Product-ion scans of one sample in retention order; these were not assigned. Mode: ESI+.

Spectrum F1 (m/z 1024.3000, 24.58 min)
strong (>30%): 812.1087 910.9839 961.9989 963.9143 1006.3639
medium (5-30%): 353.2039 446.3749 549.1450 705.7383 767.5956 775.6528 820.0232 843.9303 887.5437 908.1270 921.7917 925.2651 932.7696 937.0588 939.0956 950.9732 952.8557 962.7712 966.0294 968.7017 979.0711 985.9409 988.8508 994.9132 1007.0753
weak (<5%): 903.7580

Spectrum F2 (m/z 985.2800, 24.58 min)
strong (>30%): 149.0450 221.0844 222.0852 223.0807 225.0436 226.0432 227.0393 239.0952 281.0512 282.0518 283.0488 299.0620 300.0620 301.0597 341.0177 342.0178 343.0155 344.0162 355.0699 356.0707 357.0678 358.0680 359.0312 360.0305 361.0256 362.0262 417.0363
medium (5-30%): 147.0657 150.0445 151.0416 207.0321 284.0490 285.0094 287.0054 302.0581 418.0347

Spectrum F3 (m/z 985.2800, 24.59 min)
strong (>30%): 280.9665 281.9593 282.9794 342.9227 354.9996 355.9994 357.0001 358.0148 428.9871 430.0212 431.0090 432.0100 433.0229 504.0839 505.0540 506.0537 507.0216
medium (5-30%): 267.0068 267.9785 268.9029 283.9476 285.0221 298.8964 300.0740 300.9780 341.0468 341.9379 344.0167 345.0011 359.0111 360.9534 416.9733 433.9797 503.0342 508.0206 968.1034

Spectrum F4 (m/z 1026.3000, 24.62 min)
strong (>30%): 941.2508 965.9493 966.9313 1007.8841
medium (5-30%): 251.0255 298.2637 355.2521 491.3391 535.3660 613.3757 630.3536 712.8080 713.9835 763.3433 773.5461 808.3651 809.8290 833.9688 837.9839 893.6334 923.6974 924.6367 934.2056 938.8453 939.6940 948.9254 963.8708 968.6228 979.4916 980.3111 988.1833 990.5672 996.6294 1002.7282 1008.8495 1011.8554

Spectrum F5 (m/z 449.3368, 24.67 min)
strong (>30%): 431.2221
medium (5-30%): 123.1076 211.1584 334.9301 361.3652 364.0715 365.0371 387.0497 389.2595 391.3049 403.3731 408.1927 413.3363 432.2912 433.1079
weak (<5%): 362.3051 375.2937 396.7054 407.4494

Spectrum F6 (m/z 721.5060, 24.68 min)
strong (>30%): 123.1149 168.9286 209.8513 239.2132 246.8021 255.8839 290.6926 323.7938 371.1658 469.1885 516.6852 545.9465 594.3788 667.4781 670.4119
medium (5-30%): 177.9592 191.1552

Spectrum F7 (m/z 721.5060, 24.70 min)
strong (>30%): 594.3692 595.3109 636.2296 661.6354 663.3103 702.7357 703.6212 704.5348
medium (5-30%): 379.4047 387.3321 407.3287 425.4313 454.3157 455.3202 465.2457 483.3781 548.4442 575.5187 579.3710 580.4036 581.3858 584.9451 591.4484 593.5776 603.0483 607.3260 632.7013 636.9713 660.7323 674.3807 678.4671 679.5330 684.9846 685.7901 686.5878 691.0203

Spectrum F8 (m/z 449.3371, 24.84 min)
strong (>30%): 134.9283 294.3615 338.7262 381.8536 411.7508 411.7906

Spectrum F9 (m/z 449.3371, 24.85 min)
strong (>30%): 389.0583 431.2348
medium (5-30%): 123.0745 177.0900 207.0432 301.1449 335.0480 337.2036 343.0044 347.2249 361.3523 364.1498 375.2056 386.0401 389.9528 391.2038 393.0947 405.3413 407.1572 411.7615 413.2789 421.1484 432.2940 433.0183 440.4430
weak (<5%): 141.1779 150.1031 253.2115 283.1417 295.2464 319.1942 353.3816 365.1871 371.1602 377.3490 407.9944

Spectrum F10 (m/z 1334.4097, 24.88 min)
strong (>30%): 1247.0670 1249.6329 1250.7697 1288.7375 1305.0166 1316.9515 1318.2078
medium (5-30%): 627.6359 782.7349 835.3951 940.0840 941.0428 1000.7535 1019.4298 1039.2239 1052.0424 1084.7626 1113.2957 1145.4584 1147.9657 1171.8055 1176.1832 1192.6815 1199.5652 1252.9495 1264.1895 1272.4927 1276.0759 1277.6947 1281.8925 1290.2827 1292.1024 1294.7285 1298.9856 1302.5084 1316.0865

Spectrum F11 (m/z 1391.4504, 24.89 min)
strong (>30%): 1307.0935 1329.5599 1373.9207 1374.8475
medium (5-30%): 559.4950 583.2988 827.6660 828.6996 1011.4847 1024.3478 1054.9905 1092.0347 1122.0094 1160.0092 1170.9424 1175.7190 1178.4438 1204.5229 1235.1399 1259.9370 1260.9314 1291.7948 1304.1448 1305.6715 1307.8242 1327.1306 1332.0804 1332.7167 1334.0073 1345.2952 1350.7344 1354.7368 1356.1642 1356.8812 1361.9845 1365.0480

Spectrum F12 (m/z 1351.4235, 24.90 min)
strong (>30%): 1216.6804 1266.9626 1292.0724 1292.9674 1333.9714 1334.8606
medium (5-30%): 369.2267 605.3967 645.4949 686.2745 705.4128 851.8013 854.9312 869.1263 947.6223 959.6200 1043.7572 1122.0188 1151.8427 1181.9567 1220.2628 1222.8591 1237.9794 1248.0905 1263.0590 1278.6134 1288.7689 1289.7303 1290.5480 1294.4200 1302.0132 1305.7408 1307.0414 1309.1824 1316.2119 1321.9137

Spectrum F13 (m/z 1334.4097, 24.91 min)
strong (>30%): 1191.3877 1249.9548 1274.0084 1274.8843 1297.9758 1316.1593 1316.9352
medium (5-30%): 443.5067 627.6520 763.1781 923.1787 929.9479 945.7992 996.0029 1002.9220 1087.1476 1111.9508 1113.7107 1165.0442 1167.9076 1173.3624 1176.3918 1188.2759 1228.2128 1230.2827 1234.9628 1239.2717 1272.3048 1288.1270 1289.8672 1292.8289 1300.2841 1302.0880 1304.8599 1305.9740 1315.0345

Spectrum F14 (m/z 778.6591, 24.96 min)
strong (>30%): 743.5217
medium (5-30%): 731.5269 760.5120 761.5116

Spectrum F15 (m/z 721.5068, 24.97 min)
strong (>30%): 110.1118 130.8604 166.0741 206.0275 301.6775 343.0514 357.1510 366.1013 371.1633 447.0533 465.5431 667.4731 704.5613

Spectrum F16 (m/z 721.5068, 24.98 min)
strong (>30%): 595.3873 636.1629 661.5105 702.6570 703.6221 704.4988
medium (5-30%): 301.0994 387.1091 401.2773 404.3896 409.0595 439.3546 469.2306 475.5356 477.3593 495.2430 505.5331 533.3602 571.3632 580.3204 585.8010 594.4703 597.5189 634.0570 637.0047 643.5245 645.3672 647.4070 660.7279 662.6733 663.4597 665.2180 676.7681 685.6179 686.5960 694.6612

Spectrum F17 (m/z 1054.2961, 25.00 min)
strong (>30%): 149.0449 221.0845 225.0433 281.0514 285.0098 299.0620 341.0180 355.0703 356.0705 359.0287
medium (5-30%): 147.0658 150.0436 167.0558 207.0322 222.0854 226.0432 239.0949 240.0956 266.9991 282.0521 286.0081 300.0615 326.9660 342.0186 344.9782 345.9750 360.0287 400.9854 401.9833 415.0367 416.0373 429.0870 475.9989
weak (<5%): 268.0005 327.9614 430.0929

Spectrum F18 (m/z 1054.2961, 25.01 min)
strong (>30%): 149.0450 221.0846 225.0433 281.0514 285.0101 299.0621 341.0181 355.0704 359.0289 415.0372
medium (5-30%): 147.0656 167.0556 207.0325 239.0953 266.9995 324.9865 326.9654 344.9770 400.9851 418.9962 429.0888 475.0036
weak (<5%): 209.0119 295.1033

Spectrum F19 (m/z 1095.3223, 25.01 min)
strong (>30%): 513.3867 694.4154 979.0764 996.8469 1011.8071 1021.8470 1036.0518 1040.4344 1047.8514 1078.4622
medium (5-30%): 432.2150 755.4652 833.3720 894.4219 1042.1277 1049.8480 1059.8035 1061.7593 1079.1167

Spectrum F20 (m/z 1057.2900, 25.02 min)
strong (>30%): 147.0655 149.0448 221.0845 222.0853 225.0434 239.0952 281.0513 282.0526 285.0097 299.0622 300.0623 341.0171 342.0190 343.0161 355.0702 356.0704 357.0687 359.0289
medium (5-30%): 151.0419 167.0553 207.0328 223.0801 226.0423 227.0396 266.9991 283.0496 286.0107 301.0606 344.9754 358.0682 360.0290 361.0254 400.9811 415.0370 416.0363 417.0340

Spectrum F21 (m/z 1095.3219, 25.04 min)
strong (>30%): 343.3364 1035.0708 1074.6617 1075.8292 1076.8203 1077.8663
medium (5-30%): 267.1047 445.3448 542.0187 547.2625 655.4916 735.4476 798.5090 813.3405 893.8293 898.2955 912.5138 965.1862 967.5905 981.5758 990.0342 996.2946 1010.5081 1019.0040 1035.8885 1037.8041 1044.3168 1045.8206 1050.0544 1086.2932 1087.6567 1090.9382
weak (<5%): 1064.7466

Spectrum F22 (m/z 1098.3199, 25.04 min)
strong (>30%): 942.4896 965.7699 966.8998 967.8808 984.6744 1013.0670 1014.5566 1037.7681 1039.9780 1044.6055 1062.1840 1068.6031 1074.8175 1079.9138 1081.0997
medium (5-30%): 281.0550 771.9455 800.9680 928.7596 970.7891 976.6099 1026.0890 1035.7660 1039.1272 1041.6185 1062.8828 1078.9221 1086.3281 1088.7188

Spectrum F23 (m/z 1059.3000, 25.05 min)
strong (>30%): 149.0450 221.0845 222.0851 223.0808 225.0433 227.0396 281.0516 282.0522 283.0485 285.0096 287.0070 299.0617 300.0627 301.0590 342.0188 343.0157 355.0703 356.0708 357.0679 358.0688 359.0303 360.0301 361.0259
medium (5-30%): 147.0656 150.0439 151.0414 226.0431 239.0948 284.0483 286.0101 302.0600 341.0190 344.0179 362.0260 417.0363 418.0344

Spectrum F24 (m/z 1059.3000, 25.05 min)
strong (>30%): 280.9561 281.9536 282.9572 354.9623 355.9880 356.9737 357.9589 358.9603 429.9894 431.0576 431.9895 505.0225 505.9925
medium (5-30%): 250.7846 266.9810 267.8776 268.8721 284.0182 284.9472 286.0688 299.1049 301.0393 326.9470 341.0184 341.9388 342.9281 343.9446 359.9330 417.0119 429.0044 432.9493 503.0546 504.0849 507.0151 507.9695 1041.9877

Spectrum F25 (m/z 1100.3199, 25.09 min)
strong (>30%): 683.6356 686.0722 825.9390 846.0228 967.8065 998.3555 1015.5950 1026.6771 1030.3633 1037.9268 1038.9667 1040.0876 1040.9546 1082.9476
medium (5-30%): 344.0790 353.2619 555.5365 561.5171 765.6226 773.3919 822.8369 867.8516 901.1168 903.6884 910.3123 926.0099 927.8400 937.4479 957.6235 1014.8105 1042.2916 1043.7717 1045.0389 1054.0304 1065.0424 1065.7710

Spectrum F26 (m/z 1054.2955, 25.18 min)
strong (>30%): 149.0450 221.0847 225.0433 281.0513 285.0099 299.0621 341.0180 355.0703 359.0288 415.0374
medium (5-30%): 147.0659 167.0559 207.0325 239.0957 266.9995 283.0299 326.9658 344.9776 400.9845 418.9930 429.0873 475.0016

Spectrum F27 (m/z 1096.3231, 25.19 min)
strong (>30%): 1078.8585 1079.6969
medium (5-30%): 275.2514 567.1508 621.6898 629.3488 698.4380 753.4907 768.7756 783.6075 823.9695 834.7017 845.5131 854.7604 855.4268 865.8358 893.8945 907.7053 921.7838 956.4461 957.8364 970.9028 975.0729 980.2405 983.1674 1010.0428 1012.6490 1034.8005 1037.0560 1038.0117 1039.2976 1048.7888 1061.5292 1064.3635 1066.8442 1077.9580

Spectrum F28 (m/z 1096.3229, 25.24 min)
strong (>30%): 1035.8674 1077.8319 1078.8325
medium (5-30%): 731.5598 761.7907 783.7808 793.9380 818.6719 854.3682 925.9050 966.1949 981.9045 993.9568 995.9166 1011.1418 1011.8237 1017.9037 1022.3123 1022.9962 1033.8297 1036.5612 1037.1660 1038.7012 1039.6833 1042.3505 1048.9634 1050.0117 1051.8712 1059.6409 1060.6598 1061.8795 1067.6494 1075.4556 1076.1034 1076.8503 1080.9442

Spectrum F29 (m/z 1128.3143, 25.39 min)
strong (>30%): 149.0450 221.0845 225.0434 239.0952 281.0512 285.0105 299.0623 341.0179 342.0185 355.0705 356.0707 359.0289
medium (5-30%): 147.0658 150.0442 167.0556 207.0327 209.0123 222.0851 226.0428 240.0956 266.9992 282.0518 286.0095 300.0623 324.9851 326.9660 344.9778 360.0293 400.9852 401.9839 415.0375 416.0384 418.9955 429.0888 430.0903 476.0075

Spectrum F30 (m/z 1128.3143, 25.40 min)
strong (>30%): 149.0450 221.0846 225.0433 281.0514 285.0100 299.0621 341.0179 355.0703 359.0290 415.0371
medium (5-30%): 147.0657 167.0557 207.0328 209.0117 239.0954 266.9992 324.9874 326.9668 344.9768 400.9849 418.9948 429.0894 475.0034
weak (<5%): 283.0298 295.1030

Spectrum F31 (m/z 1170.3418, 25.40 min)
strong (>30%): 837.4256 838.8724 899.2769 1109.9598 1110.8059 1126.6304 1129.6025 1135.5564 1137.1958 1141.8550 1148.5737 1153.2057
medium (5-30%): 617.5839 866.7878 893.5074 1153.8774

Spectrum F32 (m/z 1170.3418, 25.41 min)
strong (>30%): 336.2745 869.8892 1023.9049 1084.7223 1109.7375 1111.9038 1152.4349
medium (5-30%): 636.1547 827.8890 898.2043 948.8224 1085.4747 1130.5164 1153.0691

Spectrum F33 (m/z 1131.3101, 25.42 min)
strong (>30%): 149.0449 221.0845 225.0432 281.0513 282.0521 285.0095 299.0620 341.0177 342.0183 355.0701 356.0706 357.0665 359.0286
medium (5-30%): 147.0659 150.0439 167.0558 207.0328 222.0848 223.0813 226.0435 239.0952 240.0954 266.9983 283.0483 286.0101 300.0625 301.0586 343.0158 344.9777 358.0665 360.0287 361.0267 400.9821 402.9842 415.0355 416.0388

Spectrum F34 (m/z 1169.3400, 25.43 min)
strong (>30%): 985.7158 1083.3149 1091.2955 1108.9822 1112.8916 1139.6497 1151.8453
medium (5-30%): 495.2822 701.9089 825.8853 845.7109 867.8118 1082.3157 1093.1227 1099.8009 1105.7980 1125.1697 1151.2155
weak (<5%): 1072.6765

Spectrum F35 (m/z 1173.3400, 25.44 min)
strong (>30%): 682.8770 894.6597 920.6581 1040.6344 1149.7666 1155.9902 1157.6038
medium (5-30%): 415.1921 565.6660 632.8883 710.6076 733.3854 890.7056 1107.5271 1113.0236 1152.8676

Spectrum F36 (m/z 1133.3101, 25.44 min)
strong (>30%): 149.0450 221.0843 222.0851 225.0437 239.0948 281.0512 282.0522 283.0490 285.0090 299.0614 300.0638 301.0596 341.0183 342.0187 343.0165 355.0709 356.0708 357.0669 359.0298 360.0293 361.0266 417.0377
medium (5-30%): 147.0652 150.0443 151.0414 207.0321 223.0812 226.0433 227.0388 266.9984 286.0102 287.0058 344.0164 358.0679 362.0276 415.0355

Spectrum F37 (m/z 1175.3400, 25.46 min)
strong (>30%): 1087.0391 1100.6320 1157.1017 1158.0205
medium (5-30%): 657.0691 668.2894 765.8409 802.6445 840.5413 891.7372 904.7184 922.6573 940.9479 973.6596 1013.5425 1027.4655 1042.7350 1043.6244 1045.7529 1068.6995 1076.0050 1077.7036 1098.0648 1112.5334 1113.9004 1115.1212 1116.5453 1117.7452 1119.2860 1129.7504 1132.8804 1134.8668 1143.6672 1145.9019 1146.5634 1150.0433

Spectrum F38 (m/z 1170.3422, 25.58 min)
strong (>30%): 1039.5664 1111.5695 1152.7954 1153.6455
medium (5-30%): 315.2607 587.5234 667.3727 718.6005 769.5995 832.0180 837.7329 859.3001 882.7101 884.6656 906.6139 910.8036 1007.8742 1013.5367 1053.0021 1058.9476 1108.6285 1113.7939 1120.9797 1124.3843 1129.9705 1131.9030 1132.8815 1133.8848 1134.8627 1140.8593
weak (<5%): 715.4409 829.3229

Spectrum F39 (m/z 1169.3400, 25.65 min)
strong (>30%): 1084.2206 1150.9366 1151.9579
medium (5-30%): 369.1610 487.4929 544.6536 752.9905 802.3513 841.5092 855.6774 868.7946 935.5366 964.9388 968.9673 970.2446 1033.5364 1044.8407 1049.2990 1051.5537 1054.9923 1061.2001 1070.0728 1077.9803 1081.0055 1082.4087 1107.2023 1108.8756 1109.6991 1110.8123 1111.7069 1112.8782 1123.0175 1132.8882 1139.0549 1152.7476 1160.0710

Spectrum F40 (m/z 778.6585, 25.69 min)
strong (>30%): 221.0480 237.0431 239.0584 253.0379
medium (5-30%): 109.8951 137.0986 171.1162 209.0123 210.7767 225.0081 255.0540 271.0468 303.3295 340.6642 352.8398 371.1547 379.9293 386.0540 417.2732 489.3833 491.3249 650.9557 656.8520 688.7498 706.0621 775.0370

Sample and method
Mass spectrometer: LTQ Velos ETD
Sample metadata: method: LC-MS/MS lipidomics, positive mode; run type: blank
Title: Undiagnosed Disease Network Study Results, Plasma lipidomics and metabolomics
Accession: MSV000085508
